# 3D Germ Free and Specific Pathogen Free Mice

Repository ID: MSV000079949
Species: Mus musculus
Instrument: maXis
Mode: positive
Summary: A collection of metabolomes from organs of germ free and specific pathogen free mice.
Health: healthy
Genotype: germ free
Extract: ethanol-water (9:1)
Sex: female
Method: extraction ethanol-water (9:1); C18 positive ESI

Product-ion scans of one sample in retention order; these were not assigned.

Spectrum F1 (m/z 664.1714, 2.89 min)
159.059:17
177.037:14
181.050:12
184.103:10
199.074:15
254.065:15
256.937:11
257.076:10
260.049:10
293.098:47
295.148:10
434.482:11
437.152:81
438.154:10
439.142:32
464.123:19
491.152:13
503.175:13
566.191:100
567.193:32
567.325:10
664.165:29

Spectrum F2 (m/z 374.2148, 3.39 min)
84.051:15
110.080:14
119.054:13
129.106:33
156.102:14
161.051:17
166.094:13
169.959:15
172.083:14
198.068:15
201.129:13
203.067:14
216.076:13
218.096:16
243.088:100
243.961:13
253.928:15
273.141:13
281.186:16
290.929:15
315.104:14
359.131:15

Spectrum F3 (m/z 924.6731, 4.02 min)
177.094:10
183.147:11
253.143:10
274.177:12
277.140:10
293.126:15
489.260:14
508.215:15
612.367:12
672.015:10
741.076:11
748.974:9
756.076:10
763.819:11
774.016:15
815.085:12
832.206:17
855.023:10
922.010:100
922.117:13
922.134:12
923.009:37

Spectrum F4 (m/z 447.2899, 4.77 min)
115.058:7
131.089:7
133.091:6
135.084:7
135.123:6
149.063:7
191.110:8
198.098:8
201.097:7
221.020:7
239.150:9
262.098:6
282.958:7
291.148:8
304.124:9
338.116:8
349.390:7
383.070:9
407.331:7
413.076:6
445.215:9
447.289:100

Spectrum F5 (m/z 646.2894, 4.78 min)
130.113:15
185.091:12
229.162:12
239.083:11
240.095:15
293.132:13
359.212:13
430.174:14
439.242:13
479.194:13
480.279:19
503.943:16
554.243:100
555.255:37
556.237:15
560.255:11
572.261:17
599.336:13
610.242:12
624.000:14
626.316:16
630.177:12

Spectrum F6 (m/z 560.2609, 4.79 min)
86.102:11
108.047:11
133.066:10
155.041:14
155.088:10
184.080:20
191.078:11
195.094:10
220.058:11
220.132:10
225.124:11
247.100:11
250.166:11
338.205:10
382.208:10
421.225:11
462.264:14
463.276:10
524.236:14
554.254:11
557.244:22
560.261:100

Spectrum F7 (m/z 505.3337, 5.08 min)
103.097:9
129.070:10
157.100:11
199.146:11
208.061:13
223.142:10
234.873:10
241.116:12
246.867:13
255.079:13
284.060:10
318.980:10
332.229:10
342.290:10
346.103:9
348.133:10
383.963:12
410.154:9
415.149:12
458.149:9
503.231:9
505.331:100

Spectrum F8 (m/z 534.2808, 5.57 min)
59.039:14
79.060:11
99.051:12
106.079:13
113.067:11
125.097:13
129.072:11
135.124:11
180.046:11
184.077:100
184.109:12
185.082:12
190.178:15
219.037:11
281.023:15
320.125:13
363.866:13
439.219:11
443.186:15
446.237:12
518.333:13
520.533:12

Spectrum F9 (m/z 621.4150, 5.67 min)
112.086:17
119.093:11
125.006:12
129.111:17
131.008:12
213.088:15
217.108:13
224.153:15
252.994:16
266.185:12
273.095:12
282.223:14
287.049:14
346.196:17
357.234:11
359.307:12
403.155:11
477.347:12
487.248:12
529.171:13
563.234:14
621.416:100

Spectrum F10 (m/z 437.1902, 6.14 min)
65.027:12
91.059:11
105.079:14
127.086:11
131.090:11
154.942:10
161.078:10
164.926:12
175.058:10
184.076:11
195.102:10
202.029:11
227.999:14
262.073:10
312.238:9
320.064:10
335.192:12
341.209:11
375.118:10
398.328:9
423.223:11
437.190:100

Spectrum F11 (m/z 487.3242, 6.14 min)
119.094:10
128.033:11
135.124:12
154.127:12
157.100:10
158.899:13
179.044:10
184.082:11
193.095:12
201.044:11
202.071:12
292.147:11
329.081:11
331.176:10
345.031:10
357.166:10
358.200:10
362.986:11
423.849:12
431.227:11
445.131:10
487.322:100

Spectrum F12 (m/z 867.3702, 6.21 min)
452.262:4
453.166:100
454.169:35
455.166:17

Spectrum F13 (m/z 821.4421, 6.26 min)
86.102:6
169.136:5
191.084:7
222.798:5
249.105:6
318.934:6
347.139:5
358.847:5
376.988:6
407.238:20
408.255:16
408.296:6
409.246:7
429.343:5
437.190:100
438.197:19
440.194:5
451.003:5
454.179:7
493.133:5
545.139:6
738.298:6

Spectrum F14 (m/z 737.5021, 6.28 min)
112.974:15
117.097:20
159.077:14
184.079:16
209.131:16
262.111:15
345.170:15
351.196:34
367.138:15
368.976:13
369.144:14
371.171:17
388.233:15
392.226:15
416.243:16
436.274:15
437.188:25
677.226:14
678.385:14
693.038:14
735.422:14
737.496:100

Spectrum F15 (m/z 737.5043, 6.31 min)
86.998:11
128.081:14
184.085:12
233.092:10
293.172:13
330.161:10
351.197:11
359.071:10
369.186:16
371.225:10
372.993:10
375.215:13
383.178:10
413.231:16
437.193:13
470.818:10
518.218:11
581.032:12
634.130:14
724.382:13
730.590:10
737.503:100

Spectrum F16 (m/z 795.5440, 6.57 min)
184.078:32
262.002:10
284.278:12
351.225:10
403.219:10
407.234:11
408.240:14
415.230:10
442.248:11
473.200:22
477.131:11
483.246:11
500.301:11
520.455:9
534.296:10
538.167:10
538.398:10
607.517:10
619.101:11
654.360:10
760.444:10
795.543:100

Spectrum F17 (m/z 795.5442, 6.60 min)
159.082:12
184.076:29
217.088:14
281.133:11
351.103:11
377.212:12
391.270:12
407.241:13
414.227:11
437.198:10
438.207:12
462.132:11
473.200:17
483.780:11
503.201:11
517.300:11
542.315:13
543.336:11
545.117:10
565.748:13
716.702:11
795.539:100

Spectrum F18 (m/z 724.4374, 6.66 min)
86.119:4
104.114:8
139.078:5
184.077:100
186.099:4
313.276:5
333.797:4
339.296:4
340.105:4
391.243:11
413.227:9
431.207:5
496.359:4
567.442:6
670.399:10
672.397:4
688.524:4
722.425:4
724.443:13

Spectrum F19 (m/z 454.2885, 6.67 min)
81.077:10
89.079:9
97.108:9
113.141:12
119.089:11
123.122:9
140.078:10
145.069:11
147.119:9
184.083:11
239.235:15
257.254:14
257.284:12
259.796:10
273.082:10
282.282:24
283.277:10
296.903:10
313.273:100
314.277:43
335.258:10
353.167:10

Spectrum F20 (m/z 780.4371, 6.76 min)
104.115:16
131.095:16
151.080:17
184.076:100
227.124:15
339.285:20
353.147:15
385.199:15
391.251:52
392.248:35
414.230:33
415.245:27
419.246:16
445.213:22
451.278:15
460.684:17
535.363:18
618.211:15
667.376:16
690.393:18
760.429:16
780.432:34

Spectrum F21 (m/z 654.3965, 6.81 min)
89.116:9
104.113:11
125.004:9
140.071:6
184.077:100
185.077:9
216.073:7
314.276:12
333.136:7
353.308:6
358.144:7
359.187:6
379.241:6
425.263:7
459.256:10
475.220:8
508.221:7
515.172:7
616.175:17
618.371:12
619.374:9
652.379:8

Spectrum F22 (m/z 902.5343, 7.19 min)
105.079:8
117.095:17
184.075:100
314.128:8
349.239:11
349.265:10
367.279:8
389.217:14
485.097:8
496.341:13
543.266:8
575.330:8
686.346:10
810.474:8
864.492:9
867.512:8
882.502:12
883.515:8
884.276:8
886.542:8
900.523:18
902.535:32

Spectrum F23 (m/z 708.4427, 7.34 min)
50.076:6
111.973:6
180.919:6
184.076:100
185.077:8
243.099:5
277.164:5
313.272:7
341.306:9
343.221:5
349.161:6
349.238:10
362.673:5
383.999:6
398.245:6
441.346:7
443.253:6
524.352:6
536.371:6
658.399:19
659.409:9
706.445:7

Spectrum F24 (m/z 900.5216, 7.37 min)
122.000:7
149.003:7
155.123:6
184.077:100
185.078:11
217.161:6
313.289:7
341.305:10
349.231:8
399.230:7
462.286:9
478.344:7
479.344:7
524.131:7
546.343:7
578.324:6
657.421:8
704.410:7
725.393:7
850.440:7
884.493:7
898.520:19

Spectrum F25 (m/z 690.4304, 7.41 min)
86.105:9
111.051:16
121.038:9
126.940:8
136.077:8
169.131:9
184.077:100
189.094:9
217.120:9
341.204:10
341.296:10
349.230:54
349.283:9
365.173:8
365.220:10
369.235:14
373.236:22
376.285:8
397.247:17
501.346:18
533.372:8
690.432:13

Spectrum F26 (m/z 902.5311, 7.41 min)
184.076:100
185.080:12
266.136:12
304.108:12
339.290:17
387.206:10
393.299:12
399.249:10
421.306:10
427.207:12
437.229:10
558.310:11
562.376:11
622.394:11
757.432:10
809.013:10
847.480:15
858.502:10
883.506:12
884.540:10
900.527:46
902.527:11

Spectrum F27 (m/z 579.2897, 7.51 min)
95.095:10
104.115:14
118.093:11
150.031:10
173.086:10
174.947:11
184.073:34
193.097:12
239.237:18
242.130:16
286.111:10
287.356:10
301.142:100
302.142:16
341.301:10
349.194:10
413.292:10
439.297:24
439.343:20
503.325:11
561.354:10
577.354:11

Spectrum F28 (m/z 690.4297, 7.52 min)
71.052:7
91.065:6
105.115:7
133.097:7
137.097:7
184.076:100
220.103:7
341.302:6
367.224:7
395.248:6
397.226:10
427.298:6
487.380:6
505.363:7
506.351:11
508.726:6
629.331:9
631.328:7
646.401:7
673.421:7
688.422:12
690.431:6

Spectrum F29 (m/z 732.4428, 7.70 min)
91.082:5
125.008:4
181.167:4
184.076:100
185.038:7
208.009:7
213.001:4
305.194:4
347.215:6
349.154:5
402.122:4
405.261:6
407.244:6
408.230:4
408.300:6
422.226:5
496.338:5
533.377:5
538.241:4
633.382:4
666.313:5
732.450:11

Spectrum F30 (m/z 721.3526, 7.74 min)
171.122:13
183.123:12
184.076:65
186.078:16
283.020:100
284.022:17
347.227:29
368.217:13
391.262:12
395.227:12
397.235:21
399.249:15
439.347:14
440.341:21
443.249:12
443.369:13
461.319:40
480.339:11
658.333:12
718.414:14
719.477:20
721.357:28

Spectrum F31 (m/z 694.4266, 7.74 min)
104.111:7
138.072:5
141.936:7
165.171:6
184.077:100
185.080:10
186.086:5
307.142:5
341.309:7
347.223:6
348.081:6
367.238:5
371.161:8
373.230:5
376.251:6
379.245:5
385.193:6
391.262:5
439.344:10
545.241:5
556.359:8
694.424:14

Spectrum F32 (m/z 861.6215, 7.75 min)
80.959:7
184.076:100
185.082:20
186.080:7
347.219:10
349.278:6
353.229:7
405.698:7
417.225:6
473.291:7
482.417:7
537.392:69
538.397:22
539.307:6
539.394:12
555.421:6
606.381:7
621.230:6
640.240:6
646.447:7
705.369:7
845.519:6

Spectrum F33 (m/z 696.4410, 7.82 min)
82.952:9
143.056:7
149.102:7
184.076:100
215.124:7
235.092:7
297.105:6
335.222:7
341.271:10
355.069:7
363.293:7
364.298:7
366.298:9
367.301:9
394.086:7
395.330:9
439.337:18
452.266:7
555.337:8
646.408:18
694.424:8
694.479:10

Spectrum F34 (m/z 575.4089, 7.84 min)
122.074:12
129.059:11
133.089:11
139.038:15
144.103:10
164.928:10
184.079:12
199.026:13
199.087:15
216.145:13
239.123:9
263.132:9
267.136:11
287.090:11
305.214:9
321.238:10
385.179:10
401.209:11
439.339:12
478.339:9
573.522:9
575.410:100

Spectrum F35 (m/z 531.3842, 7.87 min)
85.948:7
89.017:8
99.053:8
116.076:6
143.021:12
161.032:7
170.925:7
205.121:7
229.078:7
233.194:6
238.006:6
239.126:6
246.985:7
266.143:8
305.225:7
378.224:7
383.099:6
447.136:6
479.235:7
495.338:6
514.784:7
531.387:100

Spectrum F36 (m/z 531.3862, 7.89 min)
89.014:15
115.027:9
143.020:11
176.083:8
184.075:9
185.049:8
238.152:10
242.285:8
247.145:9
267.199:8
293.162:10
302.160:9
303.108:10
305.219:8
327.195:10
330.208:8
365.225:10
379.982:8
449.123:11
506.368:9
515.214:8
531.390:100

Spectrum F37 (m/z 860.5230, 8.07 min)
184.076:99
185.081:18
186.094:12
313.290:15
334.254:11
347.217:100
348.177:12
348.220:23
348.281:17
349.276:17
350.228:13
378.303:12
401.198:12
534.310:12
537.386:23
538.391:13
539.390:18
759.387:11
805.413:11
842.514:15
858.534:15
860.533:19

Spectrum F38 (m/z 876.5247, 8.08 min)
164.934:8
184.076:100
185.077:12
186.086:9
194.010:8
272.934:8
309.120:9
313.274:7
347.220:12
349.354:7
363.292:7
402.262:7
523.716:7
537.394:19
549.314:13
556.326:8
590.442:8
639.491:7
646.401:8
687.731:8
858.524:9
876.524:12

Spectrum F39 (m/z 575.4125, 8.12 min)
133.094:10
148.090:9
185.095:11
193.159:10
195.061:11
220.062:11
244.154:10
266.166:9
271.050:11
329.208:9
343.948:11
347.989:11
369.278:9
377.262:9
397.352:12
403.234:10
415.328:9
457.235:10
466.179:9
479.327:11
560.705:14
575.414:100

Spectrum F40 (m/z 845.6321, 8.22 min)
95.092:6
104.115:4
157.105:5
184.077:100
185.080:11
203.037:4
209.040:5
305.247:4
331.226:36
332.227:10
341.309:6
421.668:4
525.872:4
537.396:80
538.398:30
559.384:5
587.467:5
661.613:6
685.489:4
724.474:4
828.520:6
843.513:6

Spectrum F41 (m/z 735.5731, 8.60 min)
109.037:12
137.069:11
184.076:53
186.957:12
191.095:10
287.151:10
320.918:10
349.208:26
365.175:12
377.254:17
379.280:100
380.004:11
380.281:26
394.126:11
398.174:10
428.359:10
439.148:11
465.389:11
477.357:14
537.393:10
679.412:17
680.414:13

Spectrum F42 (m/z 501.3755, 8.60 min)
91.059:6
101.067:6
128.074:8
142.951:6
149.071:6
151.151:7
155.076:8
175.111:6
179.081:7
191.081:6
215.013:7
224.064:6
227.172:6
295.149:8
334.894:6
348.315:6
353.132:7
424.288:6
467.145:7
482.290:8
499.359:6
501.374:100

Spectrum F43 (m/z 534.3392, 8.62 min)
89.013:6
91.010:6
143.020:18
144.025:5
147.087:9
177.091:6
220.097:5
222.113:11
257.198:5
267.000:6
307.121:6
309.281:6
315.267:6
370.172:6
380.796:6
422.217:25
423.211:10
475.296:5
476.298:6
478.275:8
519.349:6
534.340:100

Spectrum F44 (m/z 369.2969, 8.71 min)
85.071:11
86.103:9
109.091:11
113.144:12
121.108:25
124.088:11
131.095:14
134.992:13
159.047:11
163.202:10
201.163:11
219.146:9
268.259:10
269.268:10
290.069:10
324.324:54
325.330:14
326.329:9
327.231:11
334.160:9
344.870:13
369.296:100

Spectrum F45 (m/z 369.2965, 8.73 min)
86.069:10
97.104:13
110.115:12
141.169:12
144.003:14
145.112:11
159.134:10
166.158:8
185.132:11
187.101:13
214.119:11
260.149:12
270.994:8
284.814:9
324.325:49
325.328:19
326.335:12
335.302:11
345.715:9
349.317:10
362.354:12
369.295:100

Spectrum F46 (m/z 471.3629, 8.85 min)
115.084:14
124.132:16
125.006:15
125.064:10
137.100:11
154.090:12
165.090:16
191.106:14
198.990:10
202.117:11
208.202:14
209.074:12
209.817:12
265.101:14
278.042:14
307.115:14
353.136:10
413.160:13
416.715:13
425.284:16
427.351:11
471.364:100

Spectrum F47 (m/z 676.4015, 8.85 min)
93.081:21
117.095:19
183.062:18
183.118:20
184.078:34
186.124:18
231.096:18
233.148:23
244.098:18
302.167:18
306.169:29
306.203:21
324.167:20
503.364:35
507.321:19
527.308:19
537.401:20
616.382:22
617.412:18
648.309:21
673.074:21
676.397:100

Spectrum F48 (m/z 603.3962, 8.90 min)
99.053:14
148.024:14
206.085:15
223.187:14
234.115:14
239.096:19
240.833:16
251.142:14
279.202:14
285.160:14
325.208:26
361.212:17
409.269:20
409.732:14
410.273:19
431.269:13
448.310:13
491.269:18
519.336:13
543.373:30
544.373:20
603.401:100

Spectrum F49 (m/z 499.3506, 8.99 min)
169.123:15
176.143:14
184.919:17
187.877:15
206.116:15
221.125:13
223.096:17
224.102:14
236.093:13
237.179:15
252.129:14
254.147:18
255.149:19
273.224:14
302.219:16
330.168:14
335.219:100
336.016:15
336.215:37
336.300:15
388.225:14
429.302:14

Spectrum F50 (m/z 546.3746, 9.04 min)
106.055:9
167.080:7
189.037:8
193.084:9
217.119:10
218.152:10
223.059:8
225.075:22
225.115:7
276.158:10
299.172:8
322.125:10
331.690:8
377.194:13
416.226:10
434.250:41
435.244:18
437.212:9
489.328:16
543.381:14
543.412:9
546.375:100

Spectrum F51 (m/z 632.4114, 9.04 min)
169.165:7
176.109:6
179.073:7
225.118:7
292.141:10
301.208:14
308.146:7
310.142:6
460.263:32
461.270:8
463.230:6
464.239:9
478.926:7
506.340:10
520.289:22
570.377:7
572.393:21
573.397:20
576.382:10
629.414:9
630.403:8
632.416:100

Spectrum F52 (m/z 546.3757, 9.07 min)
109.110:9
150.065:8
181.051:8
225.075:10
227.090:12
234.146:8
294.197:11
304.159:14
306.140:8
320.107:12
332.223:11
377.191:10
416.235:9
434.251:44
435.253:16
437.212:9
487.153:8
489.316:8
528.578:8
543.292:12
544.366:14
546.375:100

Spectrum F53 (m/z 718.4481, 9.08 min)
175.137:5
181.092:6
184.074:22
237.081:6
258.165:6
303.156:10
311.126:5
334.162:6
448.209:6
486.289:7
546.294:13
547.301:8
566.944:5
585.299:6
598.409:6
606.315:9
658.426:20
659.426:10
660.507:5
715.438:7
716.451:6
718.446:100

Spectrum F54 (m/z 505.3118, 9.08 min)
107.054:14
115.084:13
128.157:13
139.087:15
162.150:13
167.075:14
171.031:17
178.098:14
199.088:14
201.115:14
204.188:15
205.169:14
209.121:22
237.114:73
238.119:14
277.198:16
394.185:14
442.299:24
497.203:15
502.299:21
503.320:20
505.315:100

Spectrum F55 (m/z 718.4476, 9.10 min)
93.075:7
135.084:8
184.074:8
187.115:9
283.156:9
334.210:8
356.168:8
389.200:8
451.265:8
462.285:7
500.848:8
514.522:8
546.297:25
575.503:12
598.403:12
599.409:9
655.540:8
656.419:8
658.422:14
660.428:9
678.146:8
718.446:100

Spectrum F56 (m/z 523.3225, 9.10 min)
137.097:11
150.099:14
176.067:13
183.123:12
184.076:19
184.886:12
190.120:17
194.124:12
198.919:11
236.120:17
237.105:14
240.987:11
257.246:11
264.132:21
284.271:13
337.098:11
412.194:11
442.363:11
476.918:11
503.347:14
521.304:25
523.327:100

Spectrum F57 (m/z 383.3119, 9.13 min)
77.014:8
99.087:10
111.121:10
124.980:14
135.125:17
140.076:13
143.037:11
165.089:10
200.042:8
202.046:10
216.122:9
233.225:10
255.067:10
259.073:8
264.806:11
282.234:10
284.288:10
289.287:10
324.329:27
325.335:9
340.205:10
383.312:100

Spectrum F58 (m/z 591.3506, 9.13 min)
89.881:13
101.079:12
111.085:16
143.091:12
163.111:12
184.080:20
194.131:20
223.130:12
235.133:15
263.128:34
264.141:18
281.140:50
299.195:12
350.159:27
351.207:15
389.189:15
490.726:13
531.326:21
574.357:15
588.357:16
589.391:14
591.345:100

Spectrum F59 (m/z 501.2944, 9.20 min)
115.063:14
124.088:13
125.100:17
129.070:13
132.105:15
146.070:13
156.006:13
161.091:12
181.130:14
184.888:16
207.070:13
236.087:12
340.293:13
343.236:12
363.177:12
390.185:12
392.203:13
418.299:12
457.275:15
483.348:12
499.345:15
501.293:100

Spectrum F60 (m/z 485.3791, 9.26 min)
95.092:9
155.081:11
163.012:9
173.091:9
208.141:7
209.126:10
215.107:15
216.924:9
228.063:11
231.099:10
239.090:9
261.106:9
261.228:8
301.211:11
314.231:7
314.925:10
317.162:7
329.789:7
354.973:9
443.404:9
482.356:9
485.380:100

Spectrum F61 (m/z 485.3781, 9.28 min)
97.075:15
135.119:9
142.984:8
151.116:16
157.167:11
184.085:14
195.141:8
198.919:10
215.110:10
215.130:10
224.022:9
258.999:10
275.166:10
339.255:9
359.319:7
422.496:8
439.315:11
458.370:17
478.539:13
482.255:9
483.372:9
485.380:100

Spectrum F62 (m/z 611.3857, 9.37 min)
87.053:18
137.067:14
138.144:15
177.118:14
203.129:54
220.015:15
233.176:16
239.151:20
267.127:16
281.136:14
297.002:14
333.147:14
386.281:16
417.246:13
443.269:16
487.315:14
507.477:15
528.993:15
554.396:15
574.657:14
608.403:19
611.389:100

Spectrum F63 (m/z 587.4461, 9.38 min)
98.025:12
140.064:11
168.976:11
169.025:14
172.125:11
184.106:19
211.131:12
213.019:13
231.120:12
238.110:11
260.884:11
293.038:11
355.092:10
361.330:12
377.115:12
423.265:12
477.226:11
478.230:19
478.330:12
492.052:13
524.354:11
587.446:100
